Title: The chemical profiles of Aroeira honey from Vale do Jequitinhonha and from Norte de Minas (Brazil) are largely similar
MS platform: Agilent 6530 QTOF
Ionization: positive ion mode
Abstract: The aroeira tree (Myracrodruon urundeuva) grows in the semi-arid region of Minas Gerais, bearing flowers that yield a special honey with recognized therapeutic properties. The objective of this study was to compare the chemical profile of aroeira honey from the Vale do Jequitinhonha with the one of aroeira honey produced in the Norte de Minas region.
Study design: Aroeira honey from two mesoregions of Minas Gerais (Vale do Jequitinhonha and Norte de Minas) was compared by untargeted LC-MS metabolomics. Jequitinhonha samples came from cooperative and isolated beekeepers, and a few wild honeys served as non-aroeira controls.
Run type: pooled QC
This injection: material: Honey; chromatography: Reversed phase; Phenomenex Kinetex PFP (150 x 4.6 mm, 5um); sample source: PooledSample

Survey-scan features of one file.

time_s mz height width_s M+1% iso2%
150 613.192 3.1e3 5 - -
150 179.071 2.8e3 6 - -
150 369.118 2.6e3 5 - -
150 213.080 2.3e3 5 - -
150 721.220 2.0e3 4 - -
150 131.049 1.9e3 6 - -
150 261.098 1.6e3 5 - -
150 455.117 1.5e3 3 - -
150 423.152 1.5e3 3 - -
150 703.208 1.4e3 4 - -
150 157.050 1.4e3 4 - -
150 105.069 1.3e3 5 - -
150 168.066 1.2e3 8 - -
150 364.591 1.2e3 5 - -
150 526.174 1.1e3 2 - -
150 631.213 1.1e3 5 - -
150 282.118 4.5e3 5 - -
150 137.060 4.4e3 6 - -
150 729.245 3.9e3 4 32 -
150 195.065 3.8e3 6 - -
150 901.282 3.3e3 4 61 -
150 291.039 3.3e3 5 - -
150 183.065 3.0e3 4 - -
150 405.139 2.6e3 4 - -
150 361.086 2.1e3 4 - -
150 173.045 2.1e3 3 - -
150 117.055 2.0e3 6 - -
150 565.177 2.0e3 5 - -
150 126.056 1.9e3 18 - -
150 208.066 1.8e3 3 - -
150 919.292 1.6e3 6 - -
150 167.070 1.4e3 4 - -
150 891.297 1.4e3 4 - -
150 243.017 1.4e3 8 - -
150 148.052 1.2e3 3 - -
150 197.081 1.2e3 5 - -
150 1225.387 1.1e3 2 - -
150 865.261 1.1e3 4 - -
150 120.064 1.1e3 7 - -
151 559.165 3.9e3 5 36 -
151 161.061 3.9e3 6 - -
151 133.063 2.6e3 7 - -
151 151.075 1.3e3 5 - -
151 124.048 1.2e3 5 - -
151 121.029 2.9e3 8 - -
151 1063.335 2.0e3 5 44 -
152 144.066 4.6e3 14 - -
152 471.182 4.5e3 5 - -
152 204.087 4.3e3 8 - -
152 276.108 4.2e3 5 - -
152 666.245 3.3e3 9 37 -
152 421.135 1.6e3 7 - -
152 617.171 1.4e3 5 - -
152 1481.465 1.3e3 4 88 -
152 687.178 4.7e3 8 - -
152 113.023 2.7e3 9 - -
152 158.118 2.5e3 3 - -
152 653.191 2.0e3 9 - -
152 797.232 1.6e3 6 - -
152 144.102 1.4e3 4 - -
152 255.074 1.3e3 3 - -
153 296.133 2.5e3 6 - -
153 1319.415 2.2e3 5 51 61
153 280.139 1.5e3 6 - -
153 828.301 1.2e3 7 - -
153 920.277 1.2e3 6 75 -
153 1157.359 4.1e3 5 50 -
153 1010.306 2.1e3 7 69 -
153 100.076 1.6e3 3 - -
153 203.147 1.5e3 2 - -
153 1343.415 1.3e3 7 - -
153 1337.418 1.1e3 7 - -
154 374.166 4.5e3 7 23 -
154 306.118 2.1e3 6 - -
154 242.101 2.0e3 3 - -
154 338.155 1.5e3 3 - -
154 856.244 1.4e3 5 75 -
154 125.065 1.2e3 4 - -
154 124.044 1.2e3 3 - -
154 234.133 1.1e3 5 - -
154 674.205 1.1e3 4 - -
154 1334.407 1.1e3 4 - -
154 185.042 4.4e3 3 - -
154 210.077 3.1e3 3 - -
154 354.610 2.9e3 3 - -
154 522.204 2.8e3 5 - -
154 853.256 2.5e3 8 37 -
154 362.156 2.3e3 4 - -
154 114.056 2.2e3 11 - -
154 694.188 2.1e3 6 - -
154 228.087 2.0e3 4 - -
154 166.055 2.0e3 3 - -
154 300.116 1.8e3 9 - -
154 289.000 1.5e3 4 - -
154 240.944 1.4e3 3 - -
154 1172.361 1.3e3 4 84 -
154 302.135 1.3e3 3 - -
154 937.269 1.3e3 5 - -
154 330.113 1.2e3 3 - -
154 1018.294 1.1e3 5 - -
